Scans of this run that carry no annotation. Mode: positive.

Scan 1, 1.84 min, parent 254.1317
strong (>30%): 89.061 103.040 133.086 207.122 239.149
medium (5-30%): 87.042 103.074 121.087 122.087 123.098 131.069 151.098 177.109 195.133 208.118 235.117 254.133
weak (<5%): 147.067 190.955 209.129 213.885 217.909

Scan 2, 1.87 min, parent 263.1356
strong (>30%): 261.131 263.137

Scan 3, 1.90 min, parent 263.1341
strong (>30%): 261.131
medium (5-30%): 263.137
weak (<5%): 105.048 123.007 196.960 231.932 258.035

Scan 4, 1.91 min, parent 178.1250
strong (>30%): 178.123
medium (5-30%): 91.053 119.049 143.033 154.947 155.980
weak (<5%): 136.931 141.124 165.969

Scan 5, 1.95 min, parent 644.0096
strong (>30%): 644.012
medium (5-30%): 173.100 193.094 282.770 321.017 347.290 387.007 392.915 450.932 512.426 518.193 518.693 524.898 531.797 536.819 540.021 560.739 584.023 602.031 608.743 640.992 641.527

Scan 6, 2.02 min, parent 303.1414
strong (>30%): 303.142
medium (5-30%): 137.093 156.987 169.109 184.040 232.989 237.014 242.879 258.863 263.746 268.915 273.096 278.919 280.997 281.869 285.041 297.034

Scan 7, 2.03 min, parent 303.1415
strong (>30%): 303.142
medium (5-30%): 155.974 171.073 197.149 223.091 236.004 245.108 256.885 268.911 271.809 272.985 275.924 279.027 280.899 285.124
weak (<5%): 200.988 219.822 255.913 297.067

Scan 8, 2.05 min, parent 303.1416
strong (>30%): 303.141
medium (5-30%): 89.061 98.978 118.087 137.027 143.121 179.039 181.878 225.074 226.129 237.010 238.871 245.062 254.839 255.013 260.111 281.953 284.110 297.029
weak (<5%): 200.994 229.096 257.051

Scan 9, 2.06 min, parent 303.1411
strong (>30%): 303.143
medium (5-30%): 88.052 142.081 143.084 183.030 212.038 237.007 237.096 245.099 260.959 261.033 264.846 297.026 301.124
weak (<5%): 159.004 217.102 247.112 279.011

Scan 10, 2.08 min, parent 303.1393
strong (>30%): 303.140
medium (5-30%): 141.956 171.076 211.095 237.102 238.877 259.005 263.904 264.895 274.886 278.984 285.134
weak (<5%): 208.882 214.873 220.991 237.016 241.075 279.023

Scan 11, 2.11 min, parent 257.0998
strong (>30%): 257.100
medium (5-30%): 89.060 95.086 133.085 141.041 150.976 157.020 186.963 227.042 239.148 243.943 246.080 251.929 252.980 255.029

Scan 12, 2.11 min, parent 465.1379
strong (>30%): 465.140
medium (5-30%): 142.058 145.017 149.131 211.034 221.046 233.066 256.854 328.123 347.169 369.175 369.835 372.886 373.187 414.775 417.320 421.316 438.141 447.229 462.185
weak (<5%): 193.049 236.071

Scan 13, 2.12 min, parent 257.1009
strong (>30%): 257.101
medium (5-30%): 164.154 186.999 197.970 250.941
weak (<5%): 132.177 136.916 140.069 153.910 172.110 195.129 215.035 219.211 234.968 243.011 246.944

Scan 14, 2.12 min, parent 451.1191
strong (>30%): 451.123
medium (5-30%): 143.995 157.903 167.013 171.044 195.077 214.995 215.092 242.924 284.853 330.825 331.169 333.994 341.249 353.101 359.189 389.219 392.132 428.901 449.146
weak (<5%): 151.010

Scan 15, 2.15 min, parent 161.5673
strong (>30%): 126.046 139.051
medium (5-30%): 100.992 117.043 118.999 137.015 139.984 144.034 145.017 148.056 150.056
weak (<5%): 147.019

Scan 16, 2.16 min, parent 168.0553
strong (>30%): 168.054
medium (5-30%): 84.959 104.032 126.044 139.053 148.058
weak (<5%): 88.993 117.039 119.003 121.027 122.040 122.059 124.034 126.952 135.050 144.008 145.010 146.044 147.036 149.021 151.080 156.052

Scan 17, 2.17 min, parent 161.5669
strong (>30%): 126.044 139.052 148.057
medium (5-30%): 88.989 95.025 100.993 113.035 117.039 119.004 123.002 131.103 140.132 145.014 146.059 152.057 152.869

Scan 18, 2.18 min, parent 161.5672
strong (>30%): 126.045 139.052 148.058
medium (5-30%): 82.982 100.991 113.038 115.969 116.991 117.039 119.001 123.052 124.988 125.036 135.047 145.018 155.022

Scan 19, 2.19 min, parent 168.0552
strong (>30%): 168.056
medium (5-30%): 84.959 114.974 126.045 139.052 148.057
weak (<5%): 94.937 110.033 112.023 113.035 117.042 125.963 126.976 130.047 143.998 144.960 146.042 147.037 149.036 151.085 154.060 163.025

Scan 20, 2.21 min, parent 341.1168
strong (>30%): 341.119
medium (5-30%): 107.049 116.073 139.085 153.061 177.116 182.076 195.033 201.127 226.915 246.887 249.907 256.891 265.069 292.072 300.881 307.186 321.206 327.196 339.103 339.180

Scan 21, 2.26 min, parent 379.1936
strong (>30%): 361.148 379.193
medium (5-30%): 155.037 161.986 162.924 202.143 218.140 225.063 227.204 233.065 270.015 284.968 297.996 303.157 305.153 327.064 335.093 355.184 357.103 362.146 377.143
weak (<5%): 305.046

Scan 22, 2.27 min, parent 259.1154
strong (>30%): 259.116
medium (5-30%): 149.012 150.989 154.945 174.978 178.920 187.062 214.065 216.028 219.053 247.972
weak (<5%): 163.032 230.851

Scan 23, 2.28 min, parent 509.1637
strong (>30%): 509.166
medium (5-30%): 133.086 349.191 476.154
weak (<5%): 151.029 215.088 220.947 221.079 222.077 230.126 239.089 240.090 269.119 296.965 305.164 367.072 377.722 435.236 445.039 465.807 489.142 507.145

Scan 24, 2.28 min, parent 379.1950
strong (>30%): 377.140 379.194
medium (5-30%): 101.064 158.901 158.975 208.970 213.070 214.118 220.094 229.076 250.977 263.125 267.933 280.142 285.095 291.072 293.060 301.124 306.157 361.147 371.066 377.187

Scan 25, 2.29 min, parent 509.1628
strong (>30%): 509.163
medium (5-30%): 87.044 113.059 283.116 309.133 327.134 357.070 429.163 446.726 507.141
weak (<5%): 156.072 261.107 281.135 307.929 327.203 337.027 371.169 388.981 429.056 435.150 471.191 499.722

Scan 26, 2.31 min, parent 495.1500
strong (>30%): 495.147
medium (5-30%): 375.194 415.207 493.173
weak (<5%): 125.000 188.118 195.064 215.017 273.052 317.148 318.076 331.171 353.160 375.223 376.202 394.976 413.014 415.181 434.904 460.183 472.391 485.054

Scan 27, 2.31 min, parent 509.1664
strong (>30%): 509.164
medium (5-30%): 121.105 151.034 163.016 165.025 167.044 190.044 278.983 283.105 287.142 314.918 342.814 385.120 402.188 413.014 428.929 430.178 439.274 447.236 459.319 464.007 507.127

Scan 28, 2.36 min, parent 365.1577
strong (>30%): 363.162
medium (5-30%): 305.157 365.159

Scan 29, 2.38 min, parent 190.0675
strong (>30%): 161.066 190.069
medium (5-30%): 126.046 139.050 145.021 163.025
weak (<5%): 114.968 121.964 130.048 132.956 138.027 140.989 144.981 148.057 150.095 155.145 161.009 167.979 168.054 174.000 177.040 181.040

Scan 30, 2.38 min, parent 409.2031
strong (>30%): 365.148 391.198 407.188 409.205
medium (5-30%): 189.045 190.895 195.125 207.054 233.076 252.888 277.096 347.792 366.156 366.925 368.082 388.013 392.200
weak (<5%): 249.057 344.941 346.939 361.099 398.995

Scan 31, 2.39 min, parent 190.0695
strong (>30%): 161.065 190.068
medium (5-30%): 139.051 145.017 146.050 168.054
weak (<5%): 90.877 97.970 132.978 138.035 138.989 147.031 148.058 159.032 166.982 167.964 181.042 181.073 183.034 187.028

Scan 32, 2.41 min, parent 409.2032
strong (>30%): 407.189 409.204
medium (5-30%): 251.084 259.086 259.121 260.983 304.828 307.081 365.164 391.200 392.196
weak (<5%): 87.017 145.006 150.091 195.054 205.184 215.060 318.007 344.036 349.175 390.190 391.292

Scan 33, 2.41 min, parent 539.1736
strong (>30%): 539.175
medium (5-30%): 419.230 537.143
weak (<5%): 142.936 159.022 166.058 209.117 213.060 239.071 241.993 252.922 281.076 387.030 413.170 420.233 422.092 425.799 448.950 463.297 487.702 509.516 537.194

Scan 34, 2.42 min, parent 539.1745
strong (>30%): 539.174
medium (5-30%): 419.219 537.190
weak (<5%): 116.003 140.065 148.993 166.997 196.064 204.918 213.084 239.091 375.200 394.057 399.068 418.502 437.227 438.262 457.404 459.211 462.030 474.310 486.846

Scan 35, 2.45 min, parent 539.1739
strong (>30%): 539.175
medium (5-30%): 89.059 239.082 252.082 419.228 420.221 439.239 489.765 523.266 527.143 537.191
weak (<5%): 133.090 137.105 197.125 269.138 283.180 362.008 399.045 473.197 485.476 500.421 510.150

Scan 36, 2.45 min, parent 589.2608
strong (>30%): 589.258
medium (5-30%): 141.061 186.906 187.037 189.050 205.018 279.057 301.182 311.149 316.029 334.149 348.122 351.121 426.940 429.086 429.251 435.737 438.254 481.173 571.240 586.056 587.027

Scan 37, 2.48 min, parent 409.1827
strong (>30%): 407.189 409.184
weak (<5%): 363.160

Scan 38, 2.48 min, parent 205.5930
strong (>30%): 139.052 145.019 161.066 183.078 189.044
medium (5-30%): 100.995 113.035 117.040 129.879 130.051 138.045 142.998 155.905 156.012 163.029 171.989 174.078 181.038 184.082 187.030 193.070 204.051

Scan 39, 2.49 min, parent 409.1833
strong (>30%): 407.189 409.184
medium (5-30%): 349.184

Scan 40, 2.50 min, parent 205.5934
strong (>30%): 161.065 183.077
medium (5-30%): 126.043 139.052 145.017 163.030 174.080 184.080 189.047
weak (<5%): 117.037 119.000 130.048 143.004 152.058 181.037

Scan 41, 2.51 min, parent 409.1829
strong (>30%): 407.189
medium (5-30%): 349.183 409.186

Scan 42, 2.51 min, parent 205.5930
strong (>30%): 139.052 161.065 183.079
medium (5-30%): 126.044 142.900 145.016 152.060 162.069 163.029 189.045 190.000
weak (<5%): 91.017 117.041 124.992 127.007 138.015 147.081 156.007 174.077 181.034 190.049 193.040

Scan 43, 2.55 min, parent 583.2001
strong (>30%): 583.201
medium (5-30%): 419.231 463.253 567.260 581.226
weak (<5%): 190.046 221.133 247.086 249.048 260.010 311.129 313.175 326.053 381.147 421.085 435.938 463.207 482.264 483.275 491.078 514.096 572.085

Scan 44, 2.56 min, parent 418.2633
strong (>30%): 89.061 103.039 191.097 235.118 353.175 363.164 399.190
medium (5-30%): 103.075 119.071 131.083 133.084 272.913 279.144 283.181 295.166 305.149 351.208 355.180 372.225 382.225 400.186 416.223

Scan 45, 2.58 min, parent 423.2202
strong (>30%): 421.169 423.219
medium (5-30%): 363.164 391.193
weak (<5%): 180.977 242.017 305.162 316.908 366.985 367.069

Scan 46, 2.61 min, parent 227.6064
strong (>30%): 145.017 161.065 183.078 189.044 205.091 207.054
medium (5-30%): 89.059 139.052 162.064 163.028 174.074 181.042 225.069
weak (<5%): 126.045 145.067 167.020 182.070 205.040

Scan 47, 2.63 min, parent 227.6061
strong (>30%): 161.065 183.077 205.092 207.054
medium (5-30%): 139.053 145.018 152.060 163.029 174.071 181.038 189.044
weak (<5%): 100.994 126.046 140.051 171.035 172.927 196.086 198.247 218.098

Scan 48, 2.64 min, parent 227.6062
strong (>30%): 145.016 161.066 183.080 189.044 205.093 207.053
medium (5-30%): 112.102 113.036 117.040 124.994 139.049 148.058 161.043 163.029 174.071 181.038 200.208 205.034 207.097 215.060
weak (<5%): 98.063 206.097

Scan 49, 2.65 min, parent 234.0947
strong (>30%): 183.078 234.094
medium (5-30%): 137.038 138.038 139.053 145.013 146.037 147.037 149.060 159.049 160.047 161.064 174.074 177.009 179.811 181.063 189.047 205.091 206.095
weak (<5%): 117.041 133.017 148.058

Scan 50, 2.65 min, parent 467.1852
strong (>30%): 465.195 467.188
medium (5-30%): 407.192 408.193
weak (<5%): 233.074

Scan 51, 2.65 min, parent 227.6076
strong (>30%): 145.018 161.065 163.029 183.080 189.043 205.087
medium (5-30%): 83.086 117.043 124.991 126.045 139.050 143.001 163.936 166.040 174.072 184.082 187.026 195.088 196.088 204.969 207.053 208.057

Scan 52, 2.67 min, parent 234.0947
strong (>30%): 183.075 234.094
medium (5-30%): 106.026 114.091 139.052 146.040 147.042 148.055 148.977 153.065 160.046 161.062 164.036 174.072 182.911 184.085 196.092 203.057 205.097 226.095 228.968 231.030

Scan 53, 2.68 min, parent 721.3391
strong (>30%): 305.157 721.338
medium (5-30%): 88.872 144.104 202.852 243.130 287.146 339.229 349.184 393.951 402.093 419.018 437.238 459.262 467.201 511.261 525.269 526.303 583.083 607.307 645.629 656.163

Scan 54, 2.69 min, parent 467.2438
strong (>30%): 465.193 467.244
medium (5-30%): 407.189 408.194

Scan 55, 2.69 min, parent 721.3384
strong (>30%): 721.337
medium (5-30%): 115.899 153.032 279.071 280.119 323.085 351.111 437.231 462.115 528.211 557.997 569.308 578.077 604.040 633.260 636.296 641.064 644.226 661.775 696.759 705.253 707.094

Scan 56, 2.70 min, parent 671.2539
strong (>30%): 671.248
medium (5-30%): 89.061 167.016 205.065 233.075 239.087 263.138 347.175 432.893 437.651 478.544 508.286 531.963 551.299 552.308 567.967 570.313 624.245 644.967 656.923 669.259 669.701

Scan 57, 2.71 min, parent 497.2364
strong (>30%): 495.241 497.237

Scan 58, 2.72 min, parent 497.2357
strong (>30%): 495.241 497.236

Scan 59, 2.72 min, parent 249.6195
strong (>30%): 161.065 183.079 189.045 205.092 207.055 227.104 233.072
medium (5-30%): 89.060 139.050 145.018 152.061 163.029 174.073 196.086 228.107 234.073
weak (<5%): 111.046 119.001 162.071

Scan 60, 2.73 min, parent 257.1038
strong (>30%): 257.106
medium (5-30%): 89.059 138.032 147.039 160.047 178.999 182.061 204.074 205.016 226.089 235.089
weak (<5%): 130.977 133.088 146.042 160.988 174.999 183.816 203.005 231.038 247.038 248.029 249.038

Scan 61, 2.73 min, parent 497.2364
strong (>30%): 495.241 497.236
medium (5-30%): 437.240

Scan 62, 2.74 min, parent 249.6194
strong (>30%): 183.079 205.091 207.054 227.106 233.071
medium (5-30%): 139.053 145.017 161.066 163.028 182.074 189.043 196.086 228.111
weak (<5%): 89.057 171.037 174.073 206.094 218.101 225.067 232.018

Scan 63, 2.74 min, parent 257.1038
strong (>30%): 257.105
medium (5-30%): 117.092 138.034 145.016 146.039 147.040 152.059 160.048 160.987 168.054 174.070 181.061 182.060 183.077 196.089 204.073 205.017 205.091 207.054 227.105 235.094 249.038

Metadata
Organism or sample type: Homo sapiens
Instrument: maXis impact HD
Method: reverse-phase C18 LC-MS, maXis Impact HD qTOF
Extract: 90% ethanol-water
Material: stool (fecal swab)
Title: American Gut Phase 1 - Metabolomics
Repository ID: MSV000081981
